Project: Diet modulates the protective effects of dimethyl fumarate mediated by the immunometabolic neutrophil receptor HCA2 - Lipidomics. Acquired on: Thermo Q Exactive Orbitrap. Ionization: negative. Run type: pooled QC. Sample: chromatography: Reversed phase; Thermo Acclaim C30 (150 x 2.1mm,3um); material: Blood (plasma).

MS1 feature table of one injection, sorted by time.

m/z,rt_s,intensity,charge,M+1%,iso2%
383.3530,517,7.9e4,-,-,-
775.5244,519,3.9e5,-,-,-
796.6540,519,3.7e5,1,48,-
721.6104,519,3.6e5,-,-,-
1122.5756,519,2.9e5,1,63,-
772.6094,519,2.9e5,-,-,-
864.6403,519,2.0e5,-,-,-
843.5110,519,1.7e5,-,-,-
723.5667,519,1.5e5,-,-,-
1424.8248,519,1.5e5,-,-,-
932.6281,519,1.5e5,-,-,-
799.6285,519,1.4e5,-,-,-
1190.5639,519,1.4e5,-,-,-
1581.1513,519,1.3e5,-,-,-
1081.6347,519,1.3e5,-,-,-
666.5101,519,1.3e5,-,-,-
911.4969,519,1.1e5,-,-,-
1068.6028,522,8.1e4,-,-,-
811.5473,525,3.3e5,1,43,-
1032.5302,525,1.8e5,-,-,-
1694.0880,528,3.4e5,-,-,-
902.5913,528,3.1e5,1,71,-
713.5606,528,2.6e5,-,-,-
1881.0660,528,2.0e5,-,-,-
974.4941,528,1.7e5,-,-,-
767.4856,532,3.7e5,-,-,-
908.5632,532,3.6e5,1,42,-
2408.6439,532,2.3e5,-,-,-
884.5198,532,2.2e5,-,-,-
2475.6334,532,2.0e5,1,115,-
1125.5564,532,1.8e5,-,-,-
1554.0740,532,1.8e5,-,-,-
1622.1335,532,1.8e5,-,-,-
1600.0885,532,1.7e5,-,-,-
1668.0811,532,1.6e5,-,-,-
976.5508,532,1.2e5,-,-,-
876.5229,535,3.7e5,1,50,-
1814.0842,535,3.0e5,-,-,-
2433.6601,535,1.8e5,-,-,-
944.5086,535,1.6e5,-,-,-
911.5361,535,1.3e5,-,-,-
2366.6734,539,3.7e5,-,-,-
1056.5392,539,3.5e5,-,-,-
1720.0944,542,3.9e5,1,122,-
2504.6597,542,2.8e5,-,-,-
2477.6446,542,2.7e5,-,-,-
344.9975,542,7.1e4,-,-,-
1050.7372,546,1.7e5,-,-,-
671.4667,546,1.6e5,-,-,-
932.5185,546,1.2e5,-,-,-
848.5448,548,3.8e5,-,-,-
1550.0905,548,3.6e5,-,-,-
884.5650,548,3.6e5,-,-,-
689.5601,548,3.4e5,-,-,-
1574.1375,548,3.1e5,1,88,-
810.5272,548,2.9e5,1,58,-
257.6368,548,2.7e5,-,-,-
1101.5554,548,2.2e5,-,-,-
2335.6655,548,1.8e5,-,-,-
2308.6582,548,1.8e5,1,125,75
279.2325,548,1.8e5,-,-,-
1642.1220,548,1.7e5,1,119,-
2400.6716,548,1.6e5,1,113,-
2470.6578,548,1.4e5,-,-,-
390.0321,548,1.2e5,-,-,-
1605.1429,548,1.1e5,-,-,-
2521.6352,551,2.5e5,1,116,-
1577.1094,551,2.3e5,1,85,-
2377.6502,551,1.4e5,-,-,-
834.5653,555,2.9e5,-,-,-
1526.1204,555,2.8e5,-,-,-
2547.6479,555,2.7e5,1,149,108
1644.0937,555,1.9e5,1,97,100
1712.0944,555,1.4e5,-,-,-
2590.6240,555,1.4e5,1,78,-
1714.0847,555,1.3e5,-,-,-
2618.6467,555,1.1e5,-,-,-
2505.6668,559,3.1e5,1,135,97
818.5453,559,3.0e5,-,-,-
814.5596,559,2.7e5,-,-,-
872.6012,559,2.4e5,-,-,-
1619.0975,559,2.3e5,1,88,-
1593.0995,559,2.2e5,-,-,-
2616.6324,559,2.1e5,-,-,-
2573.6582,559,2.0e5,1,159,-
845.5682,559,1.7e5,-,-,-
1522.0846,559,1.7e5,-,-,-
2463.7081,559,1.6e5,-,-,-
2531.6880,559,1.5e5,-,-,-
1603.1234,559,1.4e5,-,-,-
1671.1112,559,1.2e5,1,84,-
405.1889,559,1.1e5,-,-,-
929.5086,559,8.4e4,-,-,-
903.5244,562,3.0e5,-,-,-
832.5118,562,2.7e5,-,-,-
1860.0972,562,2.1e5,-,-,-
1832.0673,562,2.0e5,1,98,-
849.5494,562,1.7e5,-,-,-
952.5523,562,9.7e4,-,-,-
1476.8576,565,2.9e5,1,83,-
